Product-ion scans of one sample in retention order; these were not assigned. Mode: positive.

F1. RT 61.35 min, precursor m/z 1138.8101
503.4059 ... 19; 530.6757 ... 20; 538.5216 ... 27; 575.6550 ... 20; 634.8601 ... 27; 700.7944 ... 19; 952.8838 ... 25; 1026.7964 ... 30; 1077.1624 ... 25; 1120.9608 ... 100

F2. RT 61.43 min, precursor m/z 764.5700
124.9992 ... 1; 184.0730 ... 100; 185.0766 ... 23; 186.0774 ... 12; 256.2334 ... 1

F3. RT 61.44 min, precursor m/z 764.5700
184.0465 ... 100; 185.0348 ... 23; 185.9922 ... 12; 378.3365 ... 13; 467.4875 ... 9; 491.5365 ... 13; 579.6626 ... 30; 623.6833 ... 22; 745.9886 ... 9; 746.7742 ... 19

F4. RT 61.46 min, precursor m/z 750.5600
124.9998 ... 2; 146.9816 ... 3; 184.0731 ... 100; 185.0767 ... 24; 186.0775 ... 10; 626.5837 ... 16; 750.5590 ... 1

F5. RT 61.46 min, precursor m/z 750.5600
184.0217 ... 100; 184.9999 ... 24; 186.0323 ... 8; 364.2737 ... 12; 387.3339 ... 8; 390.3167 ... 9; 392.3970 ... 6; 609.6635 ... 8; 626.6719 ... 79; 732.6953 ... 8

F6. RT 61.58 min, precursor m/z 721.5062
184.0379 ... 100; 185.0250 ... 7; 579.6477 ... 7; 580.7284 ... 12; 663.7047 ... 5; 685.8363 ... 5; 686.7671 ... 6; 702.8099 ... 15; 703.7753 ... 16; 704.7566 ... 7

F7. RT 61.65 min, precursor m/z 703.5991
184.0434 ... 99; 339.3638 ... 10; 340.3807 ... 11; 364.3085 ... 53; 365.3039 ... 46; 647.5723 ... 41; 667.7805 ... 13; 684.7914 ... 27; 685.7570 ... 100; 686.7201 ... 14

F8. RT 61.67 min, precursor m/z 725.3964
334.3990 ... 5; 340.0412 ... 26; 351.4105 ... 100; 352.3477 ... 15; 594.7323 ... 4; 608.7552 ... 2; 669.5905 ... 2; 707.1360 ... 4; 708.3617 ... 37; 709.4086 ... 5

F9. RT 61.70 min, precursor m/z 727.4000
334.3941 ... 17; 335.3866 ... 15; 340.0148 ... 24; 341.1070 ... 11; 342.0987 ... 16; 351.3735 ... 99; 352.3679 ... 71; 353.3779 ... 62; 709.3781 ... 58; 710.4166 ... 100

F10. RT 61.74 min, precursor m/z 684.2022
149.0447 ... 29; 221.0840 ... 33; 225.0427 ... 30; 239.0945 ... 21; 285.0093 ... 21; 299.0615 ... 17; 341.0176 ... 50; 355.0696 ... 60; 359.0283 ... 100; 429.0885 ... 37

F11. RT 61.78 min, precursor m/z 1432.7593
815.9385 ... 31; 1068.0586 ... 35; 1168.0609 ... 36; 1256.7372 ... 38; 1258.9401 ... 43; 1346.3341 ... 52; 1369.3583 ... 62; 1373.1627 ... 51; 1414.3942 ... 54; 1415.2159 ... 100

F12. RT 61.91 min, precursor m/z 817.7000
184.0261 ... 100; 185.0260 ... 24; 186.0030 ... 10; 187.0022 ... 1; 632.7303 ... 1; 757.7686 ... 2; 758.7699 ... 2; 798.8126 ... 1; 799.8295 ... 21; 800.8708 ... 1

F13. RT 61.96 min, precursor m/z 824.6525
184.0358 ... 100; 184.9922 ... 3; 538.5167 ... 2; 641.7388 ... 3; 683.7139 ... 57; 684.4553 ... 2; 764.8289 ... 6; 765.6925 ... 24; 781.6967 ... 2; 806.9071 ... 4

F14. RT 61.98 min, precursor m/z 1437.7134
809.7902 ... 50; 824.9893 ... 64; 825.8882 ... 60; 889.9427 ... 76; 1126.2964 ... 53; 1290.5634 ... 45; 1379.5582 ... 46; 1389.3026 ... 44; 1401.6447 ... 44; 1419.5909 ... 100

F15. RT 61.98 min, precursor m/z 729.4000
342.1707 ... 18; 343.2078 ... 11; 353.4371 ... 48; 390.3674 ... 23; 597.8198 ... 12; 612.8207 ... 35; 669.7178 ... 16; 710.7539 ... 40; 711.7036 ... 100; 712.4968 ... 79

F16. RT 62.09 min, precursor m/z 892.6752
184.0223 ... 100; 522.6243 ... 6; 707.6881 ... 33; 760.6449 ... 8; 761.6914 ... 31; 775.8633 ... 7; 810.7657 ... 8; 833.6829 ... 5; 874.0394 ... 9; 874.8884 ... 26

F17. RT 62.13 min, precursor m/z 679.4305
511.3517 ... 2; 567.3912 ... 31; 622.6226 ... 10; 623.5092 ... 100; 624.6053 ... 2; 660.8276 ... 4; 661.7179 ... 6; 662.6695 ... 1

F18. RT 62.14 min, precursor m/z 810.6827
124.9996 ... 2; 146.9815 ... 16; 184.0729 ... 100; 185.0768 ... 1; 207.9972 ... 1; 605.5475 ... 5; 626.5822 ... 2; 627.5910 ... 15; 751.5912 ... 5; 810.6710 ... 4

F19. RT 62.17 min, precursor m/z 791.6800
184.0948 ... 63; 185.0707 ... 17; 186.1411 ... 6; 605.7172 ... 10; 606.6755 ... 100; 607.6375 ... 3; 650.5580 ... 3; 667.8037 ... 2; 748.8389 ... 1; 773.7882 ... 8

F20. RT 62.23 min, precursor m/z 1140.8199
530.4133 ... 7; 531.4052 ... 8; 606.6229 ... 8; 857.6833 ... 15; 916.7379 ... 7; 1001.3718 ... 9; 1084.7208 ... 7; 1109.1671 ... 7; 1123.1075 ... 100; 1135.5698 ... 13

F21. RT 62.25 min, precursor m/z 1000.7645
550.5717 ... 4; 607.8434 ... 4; 658.8780 ... 27; 676.8325 ... 6; 719.6862 ... 7; 941.0225 ... 10; 942.1010 ... 5; 943.0031 ... 7; 947.1470 ... 6; 982.9775 ... 100

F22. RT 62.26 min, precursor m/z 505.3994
109.1012 ... 5; 137.1748 ... 4; 151.1295 ... 7; 165.2145 ... 4; 193.2404 ... 4; 283.3130 ... 5; 361.4276 ... 4; 486.7633 ... 6; 487.6571 ... 100; 488.6838 ... 20

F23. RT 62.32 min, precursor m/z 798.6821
184.0221 ... 100; 309.2662 ... 25; 459.4497 ... 15; 613.7063 ... 5; 618.7253 ... 9; 657.6759 ... 77; 738.6500 ... 9; 739.6075 ... 84; 755.6837 ... 11; 780.7928 ... 61

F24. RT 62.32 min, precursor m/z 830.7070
120.9660 ... 2; 124.9995 ... 3; 164.0078 ... 3; 184.0729 ... 100; 185.0765 ... 22; 186.0772 ... 11; 309.2772 ... 1; 647.4996 ... 2; 689.5865 ... 1; 787.5598 ... 3

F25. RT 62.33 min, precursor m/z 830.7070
184.0350 ... 10; 185.0334 ... 4; 645.7053 ... 5; 650.7936 ... 2; 668.7628 ... 100; 689.7866 ... 4; 770.7888 ... 4; 771.6647 ... 10; 787.6974 ... 12; 812.8512 ... 17

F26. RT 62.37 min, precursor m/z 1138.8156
486.3958 ... 28; 498.5453 ... 31; 556.5913 ... 26; 652.9092 ... 43; 882.0017 ... 32; 953.2275 ... 39; 977.1440 ... 26; 1038.3904 ... 28; 1051.2657 ... 47; 1121.1830 ... 100

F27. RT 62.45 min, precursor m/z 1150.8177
504.5424 ... 46; 513.4558 ... 87; 543.5574 ... 71; 548.4952 ... 100; 569.7466 ... 60; 736.2035 ... 62; 882.9539 ... 54; 1089.2350 ... 52; 1092.0464 ... 49; 1133.3154 ... 64

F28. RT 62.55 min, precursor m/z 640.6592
296.3586 ... 13; 454.5399 ... 7; 468.5646 ... 10; 510.6234 ... 8; 524.6437 ... 9; 538.6230 ... 7; 552.6863 ... 5; 604.7281 ... 6; 622.7238 ... 100; 623.5250 ... 4

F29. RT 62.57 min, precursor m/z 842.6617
184.0179 ... 100; 184.9260 ... 5; 578.5159 ... 2; 657.6809 ... 13; 782.8190 ... 4; 783.6705 ... 7; 784.8615 ... 2; 799.6598 ... 2; 824.0647 ... 4; 824.8854 ... 10

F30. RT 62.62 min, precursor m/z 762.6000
184.0519 ... 100; 184.9478 ... 13; 186.0372 ... 3; 478.4735 ... 1; 524.5130 ... 1; 577.6639 ... 7; 621.7845 ... 2; 743.7933 ... 2; 744.8125 ... 5; 745.8553 ... 1

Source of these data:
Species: Homo sapiens
Acquired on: LTQ Orbitrap Velos
Preparation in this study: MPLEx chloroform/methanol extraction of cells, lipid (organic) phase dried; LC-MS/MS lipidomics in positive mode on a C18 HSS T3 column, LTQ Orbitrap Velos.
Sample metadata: treatment: mock infection (control); method: lipidomics LC-MS/MS, HSST3 column, positive mode; material: primary lung fibroblasts; time: 48 h
Study: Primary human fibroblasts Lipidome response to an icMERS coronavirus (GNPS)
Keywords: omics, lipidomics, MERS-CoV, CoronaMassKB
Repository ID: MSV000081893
